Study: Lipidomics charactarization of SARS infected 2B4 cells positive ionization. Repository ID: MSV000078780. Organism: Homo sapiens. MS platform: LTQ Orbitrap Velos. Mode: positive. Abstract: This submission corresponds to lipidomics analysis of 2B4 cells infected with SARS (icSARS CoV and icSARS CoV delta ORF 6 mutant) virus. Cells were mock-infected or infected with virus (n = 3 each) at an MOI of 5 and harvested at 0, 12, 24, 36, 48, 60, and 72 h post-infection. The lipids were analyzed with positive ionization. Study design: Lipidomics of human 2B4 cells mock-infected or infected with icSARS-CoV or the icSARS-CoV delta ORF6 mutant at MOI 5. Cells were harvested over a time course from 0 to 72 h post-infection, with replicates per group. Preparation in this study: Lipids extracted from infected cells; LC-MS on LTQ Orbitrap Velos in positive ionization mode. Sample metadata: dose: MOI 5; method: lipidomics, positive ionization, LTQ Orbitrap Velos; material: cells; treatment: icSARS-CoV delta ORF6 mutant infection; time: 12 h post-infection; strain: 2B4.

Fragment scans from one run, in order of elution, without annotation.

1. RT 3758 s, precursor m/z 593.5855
strong (>30%): 169.1130 197.0980 281.2593 297.2295 309.2736 319.3304 337.3013 585.1262
medium (5-30%): 155.0712 211.1605

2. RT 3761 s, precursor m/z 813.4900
strong (>30%): 183.9848 437.4311 628.5659
medium (5-30%): 207.9245 419.4343 436.4436 627.5499 753.6571 795.6600 796.5521

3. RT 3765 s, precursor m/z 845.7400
strong (>30%): 184.0042
medium (5-30%): 184.9789 507.3224 660.6217 704.6949 827.7215
weak (<5%): 459.2250 787.6157 826.8390 828.6357

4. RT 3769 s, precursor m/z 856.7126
strong (>30%): 184.0157
medium (5-30%): 715.6863 769.4827 770.6216 797.6437
weak (<5%): 592.5601 694.8522 796.7925

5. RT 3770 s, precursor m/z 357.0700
strong (>30%): 268.9778
medium (5-30%): 135.0438 266.9751 267.9421 286.9953 339.2726 341.0122
weak (<5%): 245.1257 271.0190 284.9135

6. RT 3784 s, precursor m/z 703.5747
strong (>30%): 184.0412
medium (5-30%): 364.2725 365.2610 685.6236
weak (<5%): 339.2724 340.2763

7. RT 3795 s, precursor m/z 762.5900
strong (>30%): 184.0110 577.5382
medium (5-30%): 184.9915 185.9934 621.6123

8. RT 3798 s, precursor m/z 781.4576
strong (>30%): 389.3774 407.3802 509.4629 510.4713 721.5096 722.5018 764.5969
medium (5-30%): 392.2750 640.6068 763.7527

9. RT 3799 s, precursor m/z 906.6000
strong (>30%): 184.0065 579.4778 607.5823 631.6196 646.4709 770.6207 821.7288 847.7255 889.8388
medium (5-30%): 888.7095

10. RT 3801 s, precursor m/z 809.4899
strong (>30%): 417.4127 435.4381
medium (5-30%): 183.9900 339.9628 749.5446 750.6457 792.3414
weak (<5%): 684.7588

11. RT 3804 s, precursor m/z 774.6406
strong (>30%): 184.0468
medium (5-30%): 390.2608 633.5991 731.5494
weak (<5%): 385.3186 589.6482 756.5256

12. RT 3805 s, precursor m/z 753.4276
strong (>30%): 361.2982 379.3503 392.2783 393.2869 735.6417
medium (5-30%): 362.2614 364.2635 508.5516 612.5768 736.4816

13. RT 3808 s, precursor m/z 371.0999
strong (>30%): 285.0091 355.0692
medium (5-30%): 91.0573 268.9779 299.0612
weak (<5%): 266.9984 281.0510

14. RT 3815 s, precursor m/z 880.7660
strong (>30%): 579.4980 605.6022
medium (5-30%): 553.4775 581.5185 863.6793
weak (<5%): 607.5470

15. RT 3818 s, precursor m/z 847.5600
strong (>30%): 184.0190 473.5073 491.5032
medium (5-30%): 185.0215 321.9988 575.5540 662.7616 828.7673 829.8681 830.6184

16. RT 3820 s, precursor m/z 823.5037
strong (>30%): 431.4413 449.4550
medium (5-30%): 183.9863 339.9089 523.4810 549.5152 550.5011 551.4994 805.7519 806.5236

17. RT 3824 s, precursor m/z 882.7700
strong (>30%): 580.4906 581.4893 606.5950 607.5869 865.6324
medium (5-30%): 184.0134 579.4951 582.4798 583.5055 605.5812

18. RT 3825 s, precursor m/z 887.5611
strong (>30%): 184.0731 283.0185
medium (5-30%): 185.0765 281.1719 282.1753 601.4440 602.4467 603.4543 604.4626 605.5486

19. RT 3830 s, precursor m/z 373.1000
strong (>30%): 287.0063 357.0670
medium (5-30%): 91.0574 270.9749 285.0090 286.0092
weak (<5%): 93.0542 301.0591

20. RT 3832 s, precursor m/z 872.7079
strong (>30%): 184.0172
medium (5-30%): 543.5859 575.6124 601.5992 687.7029 731.7455 757.5587 771.6595 854.7997 855.7302

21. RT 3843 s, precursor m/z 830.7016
strong (>30%): 183.9987 689.6910
medium (5-30%): 559.5080 573.5142 668.6956 771.5646 813.7294
weak (<5%): 533.4537 545.4720 575.5432

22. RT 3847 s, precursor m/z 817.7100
strong (>30%): 184.0148 495.4542 496.4664 550.5131 800.7077
medium (5-30%): 549.4993 572.5710 632.5740 676.7441 799.6851

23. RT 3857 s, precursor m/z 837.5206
strong (>30%): 445.4742 463.4843
medium (5-30%): 339.9371 651.5499 652.5933 777.6147 778.6664 820.5403
weak (<5%): 184.0346 819.8186

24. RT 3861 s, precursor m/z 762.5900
strong (>30%): 184.0307 577.5715
medium (5-30%): 185.0257 186.0202 621.6237

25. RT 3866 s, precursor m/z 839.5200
strong (>30%): 445.4546 446.4917 447.5182 463.5110 464.5200 465.5118 654.5715 822.3228
medium (5-30%): 564.6224 780.7022

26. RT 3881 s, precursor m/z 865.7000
strong (>30%): 197.0178 197.9876 669.7074 783.6306 806.6631 833.7044 834.8294 847.6557
medium (5-30%): 681.7058 848.6344

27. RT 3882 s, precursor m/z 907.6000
strong (>30%): 561.5246 562.5311 647.5626 890.7685
medium (5-30%): 283.0743 625.5845 649.6247 822.6971 848.8357 889.7310

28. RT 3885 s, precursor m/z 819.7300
strong (>30%): 522.4758 547.5100 548.4890 574.5189 576.5269 802.7380
medium (5-30%): 520.4644 521.4755 573.5098 602.5401

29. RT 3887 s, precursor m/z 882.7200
strong (>30%): 865.7636
medium (5-30%): 184.0279 535.5377 536.5724 561.6067 601.6602 622.5271 623.5241 823.6588 864.6641

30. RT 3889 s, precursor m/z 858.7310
strong (>30%): 183.9937 717.7015
medium (5-30%): 282.9793 577.5413 599.5304 673.5670 840.7967 841.7373
weak (<5%): 185.0351 561.4456

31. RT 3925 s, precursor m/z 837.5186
strong (>30%): 445.4535 463.4661 652.5783 778.6403
medium (5-30%): 184.0214 340.0322 565.5217 651.5839 777.6086 820.6936

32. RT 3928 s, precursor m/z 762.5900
strong (>30%): 184.0284 577.5518
medium (5-30%): 185.0085 186.0217
weak (<5%): 621.5769

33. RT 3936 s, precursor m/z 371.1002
strong (>30%): 285.0091
medium (5-30%): 91.0574 268.9780 299.0619 355.0694
weak (<5%): 266.9973 281.0516

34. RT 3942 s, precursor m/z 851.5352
strong (>30%): 459.5162 477.4875 551.6033 552.5211 577.5731 578.5535 579.5836 652.6266 833.5134 834.6366

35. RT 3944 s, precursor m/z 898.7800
strong (>30%): 881.7528
medium (5-30%): 550.5005 551.5069 576.5208 577.5311 598.4990 599.5040 625.5211 627.5453 653.5577

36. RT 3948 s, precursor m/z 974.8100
strong (>30%): 627.5495 957.8384
medium (5-30%): 625.5681 626.5696 628.5726 629.5557 651.6502 652.5986 653.6058 701.6111

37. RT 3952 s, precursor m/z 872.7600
strong (>30%): 550.5344 551.5279 855.8130
medium (5-30%): 524.5222 525.5131 549.5369 598.5411 599.5446 626.5717 627.5645

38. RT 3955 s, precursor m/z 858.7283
strong (>30%): 183.9969 577.5389 841.7712
medium (5-30%): 549.5068 559.4840 561.4661 563.5341 573.5259 585.5079 587.5215

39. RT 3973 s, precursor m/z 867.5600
strong (>30%): 473.5211 474.5339 475.5342 491.5288 492.5548 493.5403
medium (5-30%): 339.9477 782.5918 849.5490 850.5712

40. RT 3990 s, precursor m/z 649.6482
strong (>30%): 169.1883 183.2046 239.2547 253.2173 297.2333 337.3996 339.2831 375.3672 393.4450 631.5779

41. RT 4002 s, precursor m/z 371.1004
strong (>30%): 285.0093
medium (5-30%): 91.0574 268.9789 299.0618 355.0693
weak (<5%): 149.0447 266.9990 281.0507

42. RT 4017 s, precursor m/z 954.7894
strong (>30%): 609.5678 625.5371 626.5587 671.5659 672.5403 697.5881 937.8070
medium (5-30%): 351.1975 673.6064 698.5930

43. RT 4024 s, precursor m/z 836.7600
strong (>30%): 537.5432 550.5342 551.5228 562.5402 563.5439 564.5579 565.5616 579.5568 651.5663 819.8134

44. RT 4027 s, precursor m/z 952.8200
strong (>30%): 653.5845 935.8386
medium (5-30%): 603.5693 604.5798 605.5757 651.5693 652.5760 917.8692
weak (<5%): 936.5486

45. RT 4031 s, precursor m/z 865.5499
strong (>30%): 473.4927 491.4930 609.4854
medium (5-30%): 509.0925 583.5484 585.5375 597.6056 611.6283 806.7617 848.6054

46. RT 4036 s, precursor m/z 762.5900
strong (>30%): 184.0416 577.5619
medium (5-30%): 185.0214 186.0212
weak (<5%): 621.5660

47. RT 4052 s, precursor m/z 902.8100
strong (>30%): 602.5634 603.5571 605.5701 885.8053
medium (5-30%): 601.5693 604.5842 647.5952 867.8462
weak (<5%): 579.5692 629.5413

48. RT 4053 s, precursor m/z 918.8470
strong (>30%): 782.6741 918.8382
medium (5-30%): 635.5681 636.6916 648.5967 662.6799
weak (<5%): 585.5070 638.6646 901.0066 901.9023

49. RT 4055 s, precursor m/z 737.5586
strong (>30%): 184.1221 263.2184 475.3600 719.7519 720.6171 737.5490
medium (5-30%): 185.0884 399.3008 601.6077 704.6304

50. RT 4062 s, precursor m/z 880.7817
strong (>30%): 535.5513 597.5347 598.5242 599.5386 600.5465 623.5480 624.5498 625.5573 863.7933
medium (5-30%): 626.5681

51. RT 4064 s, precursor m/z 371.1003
strong (>30%): 285.0089 355.0691
medium (5-30%): 91.0574 268.9781 299.0613
weak (<5%): 266.9986

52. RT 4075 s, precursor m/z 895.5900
strong (>30%): 501.5788 502.5744 503.5621 519.5672 520.5655 521.5566
medium (5-30%): 611.5542 612.5355 878.0380 878.6713

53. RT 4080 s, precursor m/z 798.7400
strong (>30%): 524.5106 525.5140 552.5295 553.5075
medium (5-30%): 497.4714 523.5200 551.5351
weak (<5%): 496.4556

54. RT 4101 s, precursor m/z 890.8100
strong (>30%): 590.5753 591.5805 604.5950 605.5849 873.8504
medium (5-30%): 577.5566 589.5844 592.5819 603.5938 617.5925

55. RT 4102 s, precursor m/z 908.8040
strong (>30%): 580.5809 649.5258 891.8838 908.7987
medium (5-30%): 579.6297 624.6514 626.5867 648.6074 652.6566 890.7496

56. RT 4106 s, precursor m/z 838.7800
strong (>30%): 538.5438 539.5294 552.5478 553.5505 564.5565 565.5362 579.5620
medium (5-30%): 551.5405 563.5703 578.5648

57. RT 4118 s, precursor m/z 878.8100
strong (>30%): 577.6002 578.5879 579.5419 604.5878 605.5756
medium (5-30%): 603.5884 861.8265
weak (<5%): 550.5331 551.5301 580.3121

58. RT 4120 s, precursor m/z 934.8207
strong (>30%): 589.6522 651.6371 652.6434 917.8895
medium (5-30%): 626.6592 635.6883 649.5488 650.5615 674.6326 675.6231

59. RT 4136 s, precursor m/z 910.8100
strong (>30%): 580.5800 626.5429 650.5540 654.6051 892.8367 910.8163
medium (5-30%): 579.5669 625.5402 627.6034 628.5729

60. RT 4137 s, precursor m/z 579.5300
strong (>30%): 239.2009 240.1850 265.2039 266.2277 267.2357
medium (5-30%): 247.1747 248.2190 314.3282 322.2642 505.6102

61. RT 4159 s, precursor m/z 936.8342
strong (>30%): 919.8945
medium (5-30%): 589.6223 591.5172 637.5383 651.7690 652.6077 654.6337 676.5901 677.7393 918.8752

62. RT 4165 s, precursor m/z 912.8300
strong (>30%): 627.5663 628.5320 652.6619 894.8554 895.8398
medium (5-30%): 282.9983 606.6420 629.6130 630.6379 656.6923

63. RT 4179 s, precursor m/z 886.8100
strong (>30%): 869.8546
medium (5-30%): 283.0147 537.5743 538.5692 539.5604 602.5507 612.5760 613.5902 627.5734 868.9079

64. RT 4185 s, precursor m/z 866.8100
strong (>30%): 565.5431 566.5595 567.5538 578.5618 579.5649 592.5744 593.5763
medium (5-30%): 564.5468 849.8144 866.8057

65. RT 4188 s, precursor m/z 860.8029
strong (>30%): 184.0731
medium (5-30%): 185.0766 186.0782 236.0285 283.0186 578.5295
weak (<5%): 109.1012 196.9995 207.9967 284.0192

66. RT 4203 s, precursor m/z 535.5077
strong (>30%): 237.2021 281.1844 307.2882 519.1655
medium (5-30%): 219.1892 289.2744 295.2305 503.1045 517.5259 527.0284

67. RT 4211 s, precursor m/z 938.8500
strong (>30%): 608.6318 653.6541 654.6131 920.9030 921.9726
medium (5-30%): 592.7159 593.6735 607.7083 655.6265 678.6349

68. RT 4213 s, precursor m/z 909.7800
strong (>30%): 625.5840 627.6146
medium (5-30%): 599.5566 603.6021 605.6229 649.5756 653.6082

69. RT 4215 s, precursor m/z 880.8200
strong (>30%): 578.5910 579.5830 580.5972 581.5756 606.6146 607.5869
medium (5-30%): 552.5630 577.5904 605.6250 863.8678

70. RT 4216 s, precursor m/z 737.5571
strong (>30%): 263.1953 475.3209 719.8089
medium (5-30%): 184.0759 303.3112 601.5632 613.7434 663.5177 677.5784 720.5500

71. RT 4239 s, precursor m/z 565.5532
strong (>30%): 309.2797 565.5589
medium (5-30%): 169.1315 225.2689 239.1994 253.2043 281.2563 291.2964 325.3608 547.5154

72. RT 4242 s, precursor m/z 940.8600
strong (>30%): 922.8005 923.8733
medium (5-30%): 592.5914 593.5840 613.6423 639.5732 655.7102 656.6948 659.6623 683.6561

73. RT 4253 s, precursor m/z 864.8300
strong (>30%): 563.5670 565.5662 577.6115 591.5800 847.8728
medium (5-30%): 551.6205 564.5865 579.5422 590.5955 593.6484

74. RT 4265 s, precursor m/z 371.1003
strong (>30%): 285.0092
medium (5-30%): 91.0575 268.9779 299.0620 355.0694
weak (<5%): 148.1206 267.0002 281.0505

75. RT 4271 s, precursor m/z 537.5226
strong (>30%): 225.1756 281.2373 520.0602
medium (5-30%): 141.0751 155.1156 169.1214 239.2807 263.2349 297.2685 504.1318

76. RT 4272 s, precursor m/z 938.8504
strong (>30%): 599.5135 600.5219 627.5735 628.5585 654.5618 655.6224 656.5944 682.6886
medium (5-30%): 653.5306 681.6495

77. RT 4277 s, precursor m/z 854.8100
strong (>30%): 552.5581 553.5474 579.6010 580.5924 581.5466
medium (5-30%): 551.5587
weak (<5%): 582.1581 609.6117

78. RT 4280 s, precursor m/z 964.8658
strong (>30%): 619.6500 626.6332 682.7062 708.7108 947.9844
medium (5-30%): 600.5289 625.5491 654.6883 680.6259 681.6908

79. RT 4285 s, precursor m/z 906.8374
strong (>30%): 551.5363 579.5682 605.5748 607.5908 633.6099
medium (5-30%): 523.4840 577.5273 606.5737 661.6391 889.9149

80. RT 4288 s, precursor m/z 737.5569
strong (>30%): 263.2580 475.3286 601.5630 663.5948 719.5710
medium (5-30%): 184.0385 301.3107 592.0787 677.5919 720.5829

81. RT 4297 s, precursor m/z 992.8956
strong (>30%): 645.6646 975.8940 992.8943
medium (5-30%): 693.8161
weak (<5%): 646.5896 663.9276 856.8383 977.0948

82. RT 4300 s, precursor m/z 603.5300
strong (>30%): 265.2428
medium (5-30%): 135.0694 163.1718 247.2954 319.2224 321.3109 339.3102 341.2588 529.5590 585.6281

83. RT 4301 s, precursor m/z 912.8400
strong (>30%): 627.5815 628.5797
medium (5-30%): 599.5383 600.5517 602.5616 606.7166 629.6157 630.5963 655.6882 656.6179

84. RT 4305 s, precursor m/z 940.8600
strong (>30%): 923.9343
medium (5-30%): 591.6506 594.6213 595.5911 656.6738 657.6269 680.5789 684.6484 855.8074 923.1199

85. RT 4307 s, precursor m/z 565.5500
strong (>30%): 183.1205 253.2165 281.2724 291.2917 297.2842 309.2498 548.3484
medium (5-30%): 169.0999 239.2775 547.4473

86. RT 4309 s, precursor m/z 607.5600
strong (>30%): 266.1946 267.2363 551.3697
medium (5-30%): 137.0871 151.0897 239.2014 249.2928 265.2198 268.2354 295.2699

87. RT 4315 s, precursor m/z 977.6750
strong (>30%): 585.6824 603.6628
medium (5-30%): 340.0422 695.7653 960.0683 960.8062
weak (<5%): 585.0413 611.5499 625.5661 721.6890

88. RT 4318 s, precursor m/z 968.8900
strong (>30%): 951.9782
medium (5-30%): 619.7058 620.6724 621.7433 628.5338 640.6081 683.5439 684.6695 712.8822 950.7427

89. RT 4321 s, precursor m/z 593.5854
strong (>30%): 169.1480 253.2620 267.3105 281.2371 309.2888 575.4404 584.9315
medium (5-30%): 325.3895 337.3127 576.3143

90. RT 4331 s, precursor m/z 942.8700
strong (>30%): 925.0435 926.0143
medium (5-30%): 595.6961 615.6318 641.6591 643.7515 658.6581 659.6969 660.7891 687.6513

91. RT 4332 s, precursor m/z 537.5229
strong (>30%): 281.2860 520.0677
medium (5-30%): 141.0891 155.1736 225.2705 239.2157 263.2587 297.2847 504.2260 521.1499

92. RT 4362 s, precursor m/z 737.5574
strong (>30%): 263.2771 719.6848
medium (5-30%): 184.1374 313.3670 369.3621 425.4467 475.3672 613.7244 663.6751 720.5046

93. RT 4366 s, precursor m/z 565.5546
strong (>30%): 239.2476 253.1826 291.2956 297.3083 309.2702
medium (5-30%): 155.0907 169.1518 183.1574 197.1684 281.2396

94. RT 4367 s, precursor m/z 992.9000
strong (>30%): 647.6484 976.0372 992.8916
medium (5-30%): 623.6594 624.6373 708.6857 709.7347 710.6068 712.7444 975.4147

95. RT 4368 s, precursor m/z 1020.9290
strong (>30%): 1004.0216
medium (5-30%): 652.4484 663.7933 673.7442 675.5657 721.7490 1003.0375
weak (<5%): 653.6464 937.9506 985.7305

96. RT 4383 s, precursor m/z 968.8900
strong (>30%): 622.7641 952.0201
medium (5-30%): 611.5867 621.7496 623.7120 640.4090 647.6808 712.6823 883.9286 950.7754

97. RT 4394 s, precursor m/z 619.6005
strong (>30%): 363.3676 391.3333
medium (5-30%): 219.1920 261.2263 263.2953 275.2851 281.3024 297.1990 337.3536 373.3628

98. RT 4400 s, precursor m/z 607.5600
strong (>30%): 267.2354 551.3290
medium (5-30%): 137.0755 239.2281 249.2076 265.2772 266.2009 268.1607 495.2786 598.9153

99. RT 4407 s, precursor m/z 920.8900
strong (>30%): 619.7819 638.1976 647.7786 661.5157 904.0443
medium (5-30%): 607.5768 621.9064 636.7171 795.9205 903.1837

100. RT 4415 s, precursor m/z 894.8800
strong (>30%): 565.6016 593.5978 607.5901 621.6989
medium (5-30%): 551.5561 579.5712 620.6757 635.5709 649.7776 877.8541

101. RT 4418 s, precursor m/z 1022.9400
strong (>30%): 1006.0280
medium (5-30%): 653.7046 673.8019 675.8871 676.8290 677.7744 691.8589 692.7388 937.9838 1005.0202

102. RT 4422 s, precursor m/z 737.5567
strong (>30%): 263.2526 451.4872 519.3480 663.5005 719.5506
medium (5-30%): 245.2455 299.2505 369.2724 377.4025 455.4422

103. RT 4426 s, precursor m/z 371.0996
strong (>30%): 285.0091
medium (5-30%): 91.0574 268.9777 299.0612 355.0697
weak (<5%): 95.0854 149.0447 161.1322 266.9991 281.0515

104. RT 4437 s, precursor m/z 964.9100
strong (>30%): 578.5695 579.5448 663.6566 664.6719 665.6724 690.6848 691.6910
medium (5-30%): 577.5598 662.6768 948.0173

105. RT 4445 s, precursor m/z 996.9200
strong (>30%): 650.7860 979.9838
medium (5-30%): 599.6295 621.5807 649.7344 651.7914 675.7645 694.6190 713.7157 739.8450

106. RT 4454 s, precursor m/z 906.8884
strong (>30%): 605.6124 607.7065
medium (5-30%): 577.5745 579.6344 604.7412 606.6384 625.6673 633.6949 647.6147 889.9081

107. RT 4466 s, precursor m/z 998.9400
strong (>30%): 981.9536
medium (5-30%): 351.2451 592.4387 631.7802 650.7857 651.7173 671.4812 862.6243 913.7792 980.6622

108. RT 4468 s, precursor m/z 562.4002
strong (>30%): 279.2610 527.3276 544.5591 545.4227
medium (5-30%): 308.1465 343.3845 439.1854 475.3964 506.3466 526.3173

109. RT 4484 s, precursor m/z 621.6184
strong (>30%): 155.1336 183.1374 197.2069 211.2500 225.2830 239.2537 253.3173 281.3190 347.3641 365.3644

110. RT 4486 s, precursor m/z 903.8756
strong (>30%): 647.7002
medium (5-30%): 551.5556 603.6417 604.6626 619.6245
weak (<5%): 621.7769 675.8588 886.8023

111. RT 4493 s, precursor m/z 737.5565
strong (>30%): 263.2402 663.5215 719.7607
medium (5-30%): 184.0946 388.9645 475.4434 583.8054 601.4700 613.5620 720.5991

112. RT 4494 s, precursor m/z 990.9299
strong (>30%): 577.5447 605.5933 689.6851 691.7034 717.7173
medium (5-30%): 663.6801 973.9636
weak (<5%): 579.5883

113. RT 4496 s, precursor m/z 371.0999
strong (>30%): 285.0091
medium (5-30%): 91.0573 268.9779 299.0605 355.0693
weak (<5%): 266.9980 281.0498

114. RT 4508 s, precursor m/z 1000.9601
strong (>30%): 984.0912
medium (5-30%): 633.3946 671.8441 672.9294 701.8506 865.5607 940.4943 965.6116 982.3314 983.4788

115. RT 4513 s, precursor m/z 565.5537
strong (>30%): 253.1979 309.2454
medium (5-30%): 141.1666 169.1500 183.2067 197.0693 239.1624 281.2564 291.3541 297.2934

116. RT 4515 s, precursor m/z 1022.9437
strong (>30%): 626.7291 677.8513 738.7366 1006.1076
medium (5-30%): 637.6018 716.7814 737.8069 740.8069 742.9511 916.5062

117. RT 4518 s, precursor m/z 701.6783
strong (>30%): 373.4507 391.3860 401.4292 419.4540
medium (5-30%): 179.1588 184.0877 193.1761 275.2614 289.2078 683.5815

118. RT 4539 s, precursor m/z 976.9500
strong (>30%): 579.5535 591.6132 675.6693 677.7404 689.7130 703.9750 959.8707
medium (5-30%): 305.0045 593.7151 899.8355
